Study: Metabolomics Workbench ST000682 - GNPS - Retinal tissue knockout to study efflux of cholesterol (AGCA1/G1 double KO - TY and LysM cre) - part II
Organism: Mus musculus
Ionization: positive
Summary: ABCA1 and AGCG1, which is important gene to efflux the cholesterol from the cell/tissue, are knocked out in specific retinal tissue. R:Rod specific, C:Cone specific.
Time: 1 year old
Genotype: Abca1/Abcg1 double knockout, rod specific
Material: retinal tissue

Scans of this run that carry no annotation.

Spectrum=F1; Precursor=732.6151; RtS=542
Ion m/z	Height
184.0731	4.3
301.1457	5.7
441.2866	3.3
579.2994	2.0
579.5369	18.4
581.5402	9.7
601.5145	12.6
647.4567	100.0
647.5782	2.1
678.6813	2.3
696.6731	14.4
699.4937	59.2
699.5998	21.6
732.6090	7.0
//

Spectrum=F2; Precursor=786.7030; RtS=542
Ion m/z	Height
184.0735	14.7
301.1388	5.3
429.3050	2.3
441.2874	3.5
579.5329	16.0
581.5372	9.0
601.5138	10.3
601.5398	6.4
647.4573	100.0
678.6717	3.7
696.5441	5.6
696.6009	2.3
696.6331	3.1
696.6729	8.3
699.4897	55.7
699.5906	20.8
699.6815	2.7
715.5692	2.9
732.4602	3.9
732.5639	20.1
732.6190	12.5
732.7180	2.8
//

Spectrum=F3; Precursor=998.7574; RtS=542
Ion m/z	Height
146.9790	0.7
184.0734	4.3
207.9984	0.9
219.1752	0.6
301.1387	1.2
463.3049	0.8
579.2873	1.5
579.5348	5.6
581.5319	3.2
601.5247	4.4
645.4869	0.6
647.4591	30.2
647.5161	0.8
647.5561	0.7
696.5259	0.9
696.6276	0.9
696.6674	4.0
699.4897	16.2
699.5902	4.8
699.6621	0.6
715.5673	0.6
732.5607	5.5
732.6152	3.6
732.6998	0.8
786.4838	1.6
786.5269	4.5
786.6011	16.4
786.6879	4.5
786.7596	0.6
815.6514	0.7
815.6886	2.5
939.6782	5.2
939.7309	1.5
995.6092	1.0
998.7587	100.0
//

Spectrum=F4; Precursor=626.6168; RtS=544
Ion m/z	Height
57.0723	3.5
59.0624	2.1
123.1142	7.9
135.1105	3.2
149.0205	3.4
176.0428	2.5
177.0020	3.7
177.0195	3.7
177.0546	9.8
178.0472	4.9
183.9774	5.0
195.0124	3.9
196.0426	3.9
207.1508	2.7
236.9924	5.7
261.1224	4.5
261.1370	6.7
309.2512	10.6
626.6144	100.0
//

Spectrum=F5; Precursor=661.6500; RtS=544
Ion m/z	Height
261.1230	6.2
277.2199	2.4
295.2325	2.3
301.1388	4.4
309.2487	3.7
327.2451	2.4
346.3313	2.7
360.3455	3.5
609.4875	4.3
626.5258	19.4
626.6169	100.0
629.6296	5.0
633.3378	2.0
661.6479	17.4
//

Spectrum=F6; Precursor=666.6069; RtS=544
Ion m/z	Height
261.1287	4.5
295.2228	2.2
346.3296	4.9
346.3560	3.8
360.3625	5.1
551.5014	3.1
609.4989	5.5
609.6219	3.5
626.4831	2.6
626.5321	14.9
626.6138	100.0
631.6127	2.3
643.6411	2.3
661.3936	4.8
661.4662	5.1
661.5446	10.6
661.5848	7.4
661.6329	7.0
661.6617	10.9
666.6120	40.5
//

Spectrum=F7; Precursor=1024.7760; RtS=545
Ion m/z	Height
184.0731	1.6
666.6041	0.6
760.5851	12.3
806.5700	13.1
806.7451	0.5
841.7027	3.9
965.7036	6.7
1021.5032	0.6
1024.7748	100.0
//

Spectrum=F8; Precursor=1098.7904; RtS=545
Ion m/z	Height
841.7063	1.8
915.7224	3.8
965.7078	3.2
1002.7912	16.8
1024.7754	37.8
1039.7200	6.8
1060.8459	7.5
1098.7928	100.0
//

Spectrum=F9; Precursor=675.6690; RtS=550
Ion m/z	Height
281.2838	5.8
359.3466	2.3
360.3510	61.4
638.5905	10.2
640.6261	100.0
641.6920	33.4
641.9066	3.8
642.0836	29.8
642.1198	5.2
642.2994	13.7
642.4730	42.1
642.6661	20.9
642.8797	25.1
658.6375	8.2
675.6642	10.0
//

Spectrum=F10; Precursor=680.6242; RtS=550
Ion m/z	Height
360.3529	1.3
607.3880	0.6
640.6293	2.7
645.6423	1.3
663.4542	2.2
678.4553	6.1
680.6202	100.0
//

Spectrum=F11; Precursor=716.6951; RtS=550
Ion m/z	Height
59.0628	25.8
680.6216	100.0
716.6933	80.1
//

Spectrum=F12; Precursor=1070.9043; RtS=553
Ion m/z	Height
413.2673	100.0
581.5425	3.1
680.6234	99.1
696.5978	78.7
1070.9016	90.3
//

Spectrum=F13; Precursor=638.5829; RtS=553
Ion m/z	Height
57.0715	16.6
371.2979	10.6
509.1880	37.3
561.6026	52.2
603.5526	54.1
621.2607	27.5
621.2924	27.5
621.3171	100.0
621.3340	41.2
621.6230	54.9
//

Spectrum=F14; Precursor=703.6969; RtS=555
Ion m/z	Height
642.6337	3.6
643.6440	13.3
644.6473	10.7
679.6174	80.7
683.6341	100.0
703.6960	6.4
//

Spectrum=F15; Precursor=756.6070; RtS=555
Ion m/z	Height
337.2413	3.9
355.2511	14.4
373.2628	2.6
397.2899	1.9
641.6333	1.4
642.6379	3.8
643.6390	7.5
644.6457	8.3
679.6151	54.0
683.6323	69.0
696.5843	28.9
703.5941	6.0
703.6927	7.7
745.6086	3.7
745.7339	12.7
756.6105	100.0
//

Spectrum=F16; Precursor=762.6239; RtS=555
Ion m/z	Height
184.0729	13.1
337.2436	2.2
343.2605	2.1
355.2533	14.5
373.2606	3.8
643.6385	3.1
644.6411	3.1
679.6150	24.6
680.6205	92.3
683.6327	31.1
696.5876	26.4
702.6044	6.0
703.5836	3.5
703.7128	2.1
745.7284	6.7
756.6075	80.1
762.6131	100.0
//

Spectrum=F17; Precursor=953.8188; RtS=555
Ion m/z	Height
184.0738	10.3
279.1614	7.4
355.2522	3.2
640.6280	16.1
675.6683	7.6
679.6138	9.1
680.6241	100.0
683.6337	13.5
696.5921	13.0
702.5988	5.4
756.6080	39.1
762.6131	85.0
//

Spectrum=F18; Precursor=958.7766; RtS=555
Ion m/z	Height
279.1600	3.7
301.1422	22.9
640.6254	12.3
675.6636	4.9
679.6166	4.2
680.6234	100.0
683.6316	4.1
696.5865	4.3
702.6071	2.4
756.6077	14.0
762.6096	29.5
953.7895	5.7
958.7733	28.0
//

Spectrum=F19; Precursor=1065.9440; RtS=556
Ion m/z	Height
301.1433	25.3
391.2885	5.3
640.6344	7.6
675.6660	4.2
680.6253	100.0
756.6129	7.2
762.6179	15.6
958.7802	26.3
//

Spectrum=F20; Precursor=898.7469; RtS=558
Ion m/z	Height
293.2256	4.4
311.2378	7.3
385.2749	21.5
479.4254	5.1
553.4632	100.0
555.4803	3.0
838.5539	6.2
863.6948	21.4
881.7056	63.7
895.8631	2.1
//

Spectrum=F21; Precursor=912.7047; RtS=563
Ion m/z	Height
239.0947	1.0
257.2106	1.0
293.2271	1.1
299.0567	0.8
311.2385	1.3
355.0709	2.7
359.0307	1.3
429.0901	5.6
567.4438	24.9
627.5397	1.3
695.5127	4.1
727.5691	1.3
795.6353	6.6
812.5456	1.4
812.6602	15.8
895.6863	2.0
906.2620	40.0
906.5361	2.2
906.6185	2.4
906.7075	2.9
912.7103	100.0
//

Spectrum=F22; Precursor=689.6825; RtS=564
Ion m/z	Height
360.3535	6.8
374.3695	9.5
654.6473	100.0
671.6658	4.3
689.6797	25.9
//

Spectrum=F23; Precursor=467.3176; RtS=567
Ion m/z	Height
59.0735	5.5
121.0996	6.9
135.1160	11.1
151.0785	7.1
154.0652	7.1
159.1151	7.3
161.1376	9.1
177.1421	7.7
177.1568	7.7
191.1783	5.3
197.0815	100.0
211.1029	8.4
217.0889	10.6
217.2075	19.8
231.1071	8.7
237.1086	8.8
249.1195	6.8
261.1491	6.2
277.1360	6.4
312.1982	12.7
367.2210	11.0
399.1490	7.7
399.2040	15.3
399.2247	5.7
399.2607	75.4
399.2978	20.9
399.3469	25.9
413.2739	16.6
414.2628	30.4
414.2840	8.8
435.2826	6.0
437.3002	27.1
439.3060	9.0
455.3013	35.2
455.3241	37.0
455.3728	25.6
//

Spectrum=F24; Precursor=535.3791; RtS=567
Ion m/z	Height
135.1152	6.7
137.1340	5.6
147.1199	8.3
149.1305	13.6
151.0739	10.1
161.1305	9.1
163.1488	7.9
175.1498	10.7
177.1722	6.4
181.0850	13.6
189.1654	10.4
197.0804	100.0
217.1993	11.0
219.1056	5.6
237.1106	11.1
245.1220	12.9
257.1231	5.5
275.1237	5.7
285.1467	11.6
299.1719	10.7
301.1440	10.7
367.2210	7.9
399.2009	8.2
399.2590	29.8
399.3179	15.1
413.2773	7.0
414.2700	28.6
415.0675	5.6
449.2822	5.8
455.2433	7.3
455.3141	49.3
455.3387	16.8
467.3052	28.1
467.3250	50.3
467.5056	8.9
535.3719	53.3
//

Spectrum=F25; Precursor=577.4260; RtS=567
Ion m/z	Height
149.0244	4.4
149.1343	6.3
159.1143	4.6
163.1503	4.9
175.1446	5.8
177.1586	6.2
181.0851	5.9
183.0707	5.2
197.0815	87.5
217.1897	6.5
219.1030	5.7
221.1074	10.0
223.1110	5.8
231.1083	5.5
237.1156	10.6
251.1381	5.7
259.1294	5.8
285.1383	5.2
338.9744	4.8
367.2347	4.9
399.2543	19.6
399.2810	10.3
399.3359	9.3
414.2845	20.2
435.2887	6.5
455.2192	4.4
455.2968	9.4
455.3239	15.4
467.3130	44.4
467.3437	8.9
503.3456	4.6
535.2742	4.8
535.3125	4.8
535.3808	100.0
535.4702	4.8
535.5490	15.8
//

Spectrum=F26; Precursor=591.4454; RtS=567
Ion m/z	Height
149.0331	10.1
177.1689	14.0
181.0877	7.6
197.0782	100.0
211.0887	6.5
217.1929	8.9
231.1019	10.3
237.1132	8.7
275.1553	10.0
301.1414	7.8
399.2635	23.6
399.3126	7.5
413.2608	9.2
414.2551	11.5
414.2731	15.3
455.3021	8.6
455.3220	25.7
455.3585	7.2
467.2743	7.3
467.2974	8.1
467.3212	31.9
467.3404	7.3
467.4574	6.5
503.3465	15.2
514.4384	6.8
514.8098	6.8
533.3293	33.0
535.3781	78.0
535.4061	21.2
535.5176	28.7
577.4061	12.6
577.4307	22.6
577.4588	14.5
577.5217	80.4
577.5771	12.6
577.6041	16.0
//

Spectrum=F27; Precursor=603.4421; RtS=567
Ion m/z	Height
109.1008	6.2
135.1198	12.3
149.1350	7.5
189.1663	5.4
197.0807	98.8
235.0916	8.0
265.2504	6.4
277.1318	8.6
283.2361	6.2
399.2526	7.8
399.3009	8.9
399.3276	5.4
413.2804	18.6
414.2640	20.0
455.3053	6.3
455.3312	12.1
467.3029	11.9
467.3240	34.6
533.3647	7.4
535.3849	74.1
535.5311	15.8
577.3881	13.1
577.4160	20.4
577.4359	11.6
577.5293	40.5
577.5917	23.2
577.6281	5.3
591.3906	7.2
591.4349	49.7
591.4667	16.0
591.4910	10.8
591.5439	18.4
591.5901	14.4
591.6224	13.0
601.6198	6.1
603.4402	100.0
//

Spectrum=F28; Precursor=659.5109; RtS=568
Ion m/z	Height
135.1196	3.2
197.0821	17.0
413.2799	2.1
414.2727	5.6
455.3147	2.8
467.3123	4.7
467.3317	3.0
535.3269	2.5
535.3656	3.2
535.3896	8.0
577.3318	2.3
577.4140	2.8
577.4354	6.6
577.5329	5.4
591.4303	7.0
591.4711	8.0
591.5923	3.3
603.4506	24.1
603.5378	100.0
641.6558	2.7
659.5164	6.2
//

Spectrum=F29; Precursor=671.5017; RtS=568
Ion m/z	Height
181.0934	2.3
197.0799	21.6
229.1930	2.1
265.2504	3.0
399.2541	3.5
414.2645	5.0
455.3014	3.4
467.3104	6.5
535.3739	7.0
535.4013	4.0
535.5372	2.4
577.4364	2.1
577.5035	6.4
577.5385	4.3
577.6060	5.0
585.4468	2.5
591.3815	4.5
591.4243	7.7
591.4882	2.1
591.5449	3.0
591.5866	2.1
591.6175	9.1
603.4208	8.3
603.4528	18.1
603.5349	100.0
603.6168	5.9
641.6291	6.8
659.4838	9.0
659.5036	18.4
659.6075	2.0
659.6452	5.8
659.6661	5.6
671.5118	20.9
//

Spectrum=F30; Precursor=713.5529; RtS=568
Ion m/z	Height
197.0810	6.7
411.3524	8.7
439.3821	12.7
440.4023	2.4
467.4129	8.9
467.4360	2.4
468.4185	2.8
495.4391	16.5
496.4522	3.4
523.4737	3.2
535.3826	3.8
551.5037	4.1
577.5287	4.0
577.5897	3.7
579.5407	19.8
591.4362	2.6
591.5930	2.2
601.5160	20.6
603.4478	4.6
603.4706	2.8
603.5394	22.5
603.5786	2.3
659.4822	4.8
659.5095	3.5
671.5095	8.7
671.5442	3.4
671.5996	3.4
671.6834	2.3
695.5958	2.4
699.4966	100.0
699.6047	6.2
699.6319	2.3
699.6789	4.2
699.7043	2.4
713.5558	18.2
//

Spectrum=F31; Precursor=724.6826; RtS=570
Ion m/z	Height
59.0628	2.7
135.1165	1.4
149.0226	6.0
156.1377	1.5
205.0861	3.0
251.0496	1.7
269.2338	1.2
279.0912	2.6
279.1024	1.8
279.1591	3.9
301.1419	48.7
325.3121	6.4
325.3342	1.6
345.2071	1.2
361.2724	4.7
363.2891	1.0
363.3123	1.9
364.2637	4.6
379.0931	1.6
380.2270	5.8
380.2817	49.5
380.3334	2.1
440.4098	4.9
609.5444	1.4
657.6553	1.4
664.4461	1.8
664.5108	2.2
671.6685	1.0
689.6301	2.5
689.6730	1.3
706.7004	5.1
706.7284	1.4
707.4763	2.0
707.6894	3.4
707.7043	1.7
724.6879	100.0
//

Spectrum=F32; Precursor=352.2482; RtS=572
Ion m/z	Height
59.0623	2.8
74.0977	100.0
335.2126	2.0
352.2445	43.3
//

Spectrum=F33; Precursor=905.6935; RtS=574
Ion m/z	Height
352.3578	1.0
385.2727	1.5
555.4785	10.9
865.7083	2.0
883.7173	8.6
900.5703	4.0
900.7422	50.9
905.6995	100.0
//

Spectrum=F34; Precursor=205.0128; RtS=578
Ion m/z	Height
119.9812	2.7
121.0303	10.2
130.1607	35.0
149.0235	100.0
163.9662	4.5
181.9727	2.6
181.9885	2.0
205.0126	3.5
//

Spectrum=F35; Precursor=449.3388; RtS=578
Ion m/z	Height
59.0630	53.2
279.0941	2.1
301.1392	7.0
366.2647	18.2
413.2664	100.0
449.3397	16.5
//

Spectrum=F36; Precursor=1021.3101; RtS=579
Ion m/z	Height
301.1419	100.0
413.2698	9.2
449.3477	2.1
478.3888	9.8
492.4058	2.3
579.2935	12.6
579.5376	9.3
1021.3045	15.7
//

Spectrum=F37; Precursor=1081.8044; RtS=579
Ion m/z	Height
695.4997	8.7
717.4920	2.3
1040.7791	31.8
1045.7279	100.0
1081.8013	12.6
//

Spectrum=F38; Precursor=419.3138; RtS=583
Ion m/z	Height
59.0631	7.3
71.0873	13.5
127.1465	8.0
141.1021	6.1
149.0222	100.0
149.1338	6.2
161.1313	5.3
167.0343	11.3
173.1320	5.0
182.9630	16.1
197.1317	6.6
257.2192	5.0
266.9778	20.3
275.1644	20.0
293.1723	6.7
301.1449	39.3
310.1563	9.2
324.3138	7.3
324.3352	6.4
327.0799	5.7
336.2114	7.2
352.2405	10.8
358.9542	6.9
368.0414	7.3
369.1239	13.8
369.1755	10.8
369.2046	24.6
369.2299	23.4
369.2554	24.6
369.2871	40.5
369.3057	8.8
369.3503	58.8
369.3931	16.8
369.4234	14.3
402.3340	13.6
419.3129	67.8
//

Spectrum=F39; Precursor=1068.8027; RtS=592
Ion m/z	Height
595.4800	2.5
597.4880	19.1
599.5080	13.1
651.5359	5.9
695.5093	2.5
723.5353	9.3
754.6993	3.0
792.5599	7.1
792.7132	8.4
847.6652	2.6
859.7175	3.3
877.7283	13.6
894.7578	100.0
1068.8036	76.2
//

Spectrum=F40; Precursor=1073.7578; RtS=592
Ion m/z	Height
597.4887	6.3
599.5079	4.9
695.5092	4.0
723.5405	10.5
792.7206	4.2
877.7376	5.1
894.7595	35.0
1068.6516	4.9
1068.8011	100.0
1068.9740	2.3
1073.7557	75.2
//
